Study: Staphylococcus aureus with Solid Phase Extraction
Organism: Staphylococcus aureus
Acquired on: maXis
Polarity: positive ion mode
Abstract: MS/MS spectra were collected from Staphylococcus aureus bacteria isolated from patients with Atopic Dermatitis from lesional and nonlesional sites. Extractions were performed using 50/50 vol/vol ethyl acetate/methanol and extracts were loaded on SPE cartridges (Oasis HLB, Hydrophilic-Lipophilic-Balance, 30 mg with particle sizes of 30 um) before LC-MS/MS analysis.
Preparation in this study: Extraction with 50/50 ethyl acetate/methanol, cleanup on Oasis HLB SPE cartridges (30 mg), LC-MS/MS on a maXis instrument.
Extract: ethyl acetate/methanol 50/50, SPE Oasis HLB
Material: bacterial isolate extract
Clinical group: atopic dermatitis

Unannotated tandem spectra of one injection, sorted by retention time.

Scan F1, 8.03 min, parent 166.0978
Strong: 166.095
Weak: 124.080

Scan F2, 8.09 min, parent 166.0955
Strong: 124.085; 125.072; 166.094
Weak: 109.281

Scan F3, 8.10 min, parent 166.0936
Strong: 83.058; 107.967; 124.083; 125.079; 125.093; 126.082

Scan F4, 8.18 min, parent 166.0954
Strong: 124.079; 166.092

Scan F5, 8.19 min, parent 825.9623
Strong: 190.024; 245.888; 245.930; 263.905; 293.895; 329.257; 360.896; 368.941; 469.936; 483.233; 484.218; 546.328; 562.942; 693.925; 823.566; 825.960
Weak: 394.292; 577.919; 653.034; 654.371; 658.547; 822.544

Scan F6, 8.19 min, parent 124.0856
Strong: 124.087
Weak: 123.095

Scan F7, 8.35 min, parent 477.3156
Strong: 171.062; 254.138; 477.316
Weak: 179.964; 184.894; 209.137; 240.848; 248.867; 254.106; 305.179; 365.202; 382.767; 404.739; 407.400; 419.232; 474.360; 475.100; 475.288; 475.405

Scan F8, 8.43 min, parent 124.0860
Strong: 124.087
Weak: 118.356

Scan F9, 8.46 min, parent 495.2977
Strong: 163.032; 178.880; 284.820; 297.164; 311.899; 358.971; 365.164; 495.298
Weak: 267.159; 286.973; 493.311

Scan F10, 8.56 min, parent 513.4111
Strong: 513.409
Weak: 183.034; 209.069; 216.927; 300.784; 324.786; 352.944; 445.070; 467.352; 474.111; 510.421; 511.276; 511.316

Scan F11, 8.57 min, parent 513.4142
Strong: 513.409
Weak: 211.097; 253.207; 271.116; 326.817; 345.766; 444.956; 446.997; 467.834; 510.542

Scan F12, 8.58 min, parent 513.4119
Strong: 513.412
Weak: 193.141; 284.044; 360.817; 511.403

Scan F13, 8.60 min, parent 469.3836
Strong: 469.383
Weak: 184.883; 189.105; 198.997; 215.137; 229.198; 239.150; 270.247; 301.889; 302.830; 304.976; 406.998; 407.021; 424.730; 451.133; 455.281; 463.901; 467.491; 467.544

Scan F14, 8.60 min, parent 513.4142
Strong: 513.409
Weak: 200.959; 283.262; 344.779; 369.786; 509.265; 510.546

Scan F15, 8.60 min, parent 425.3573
Strong: 425.355
Weak: 284.824; 423.206

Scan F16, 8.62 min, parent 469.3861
Strong: 469.384
Weak: 336.809; 467.478; 467.534

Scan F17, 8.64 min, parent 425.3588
Strong: 327.162; 425.359
Weak: 201.179; 283.191; 284.814; 285.032; 310.006; 422.207; 423.232

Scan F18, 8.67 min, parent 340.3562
Strong: 191.895; 200.097; 238.148; 240.239; 267.172; 298.279; 303.300; 338.336; 340.361
Weak: 88.074

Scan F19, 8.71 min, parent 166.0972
Strong: 124.084; 166.098

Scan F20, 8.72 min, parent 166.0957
Strong: 124.075; 166.094

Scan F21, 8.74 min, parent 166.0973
Strong: 125.079; 166.095

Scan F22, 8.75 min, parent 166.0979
Strong: 124.087; 166.095
Weak: 125.069; 148.077

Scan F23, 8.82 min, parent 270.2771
Strong: 270.277
Weak: 215.086

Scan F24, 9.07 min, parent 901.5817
Strong: 901.595
Weak: 97.066; 157.118; 325.805; 348.109; 393.189; 396.244; 405.141; 446.916; 484.018; 539.507; 645.268; 645.344; 645.405; 646.279; 659.363; 660.361; 661.380; 661.402; 734.432; 862.821; 897.571

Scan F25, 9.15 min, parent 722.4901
Strong: 136.054; 251.046; 327.078; 383.138; 439.198; 495.264; 496.272; 551.329; 551.497; 607.386; 608.368; 663.452; 664.453
Weak: 206.880; 327.047; 385.163; 440.198; 440.462; 481.202; 539.063; 552.335; 685.420

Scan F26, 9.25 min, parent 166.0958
Strong: 124.086; 166.097

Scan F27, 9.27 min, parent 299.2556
Strong: 240.228; 299.254

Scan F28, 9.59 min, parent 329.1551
Strong: 179.109; 207.120; 255.119; 263.892; 286.900; 289.894; 290.824; 310.251; 327.211; 327.291; 329.159
Weak: 211.088; 245.887

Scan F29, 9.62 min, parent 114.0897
Strong: 114.071; 114.088
Weak: 114.441

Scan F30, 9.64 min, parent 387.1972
Strong: 283.157; 339.335; 385.237; 385.264; 385.350; 387.196

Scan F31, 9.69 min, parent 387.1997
Strong: 137.060; 283.141; 370.023; 385.252; 387.203
Weak: 341.194; 346.748

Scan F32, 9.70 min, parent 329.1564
Strong: 270.273; 272.072; 285.912; 329.156
Weak: 191.144; 204.863; 207.117; 262.891; 263.894; 267.069; 284.820

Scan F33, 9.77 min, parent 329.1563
Strong: 123.072; 161.137; 169.002; 270.292; 281.898; 287.905; 327.114; 329.159
Weak: 283.170; 283.893

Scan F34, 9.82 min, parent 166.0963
Strong: 124.087; 166.095

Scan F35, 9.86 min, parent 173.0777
Strong: 172.080; 172.146; 173.018; 173.078
Weak: 173.135

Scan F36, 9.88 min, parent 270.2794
Strong: 107.965; 230.138; 252.124; 253.893; 270.280
Weak: 230.000

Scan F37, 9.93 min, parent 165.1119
Strong: 125.078; 148.087; 165.110
Weak: 107.064; 123.090; 124.090; 136.953; 149.081

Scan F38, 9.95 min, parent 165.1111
Strong: 107.048; 165.111

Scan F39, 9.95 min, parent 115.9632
Strong: 107.055; 115.963
Weak: 92.938

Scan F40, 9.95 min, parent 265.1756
Strong: 95.056; 148.086; 165.113; 166.101; 206.140; 206.871; 207.126; 208.130; 238.860; 238.920; 265.179
Weak: 149.901; 258.897

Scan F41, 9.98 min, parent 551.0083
Strong: 111.969; 115.963; 117.946; 117.960; 119.951; 129.978; 133.970; 151.979; 202.896; 215.918; 227.929; 248.995; 258.962; 262.921; 316.077; 347.302; 362.845; 372.907; 433.933; 471.898; 509.985; 527.478
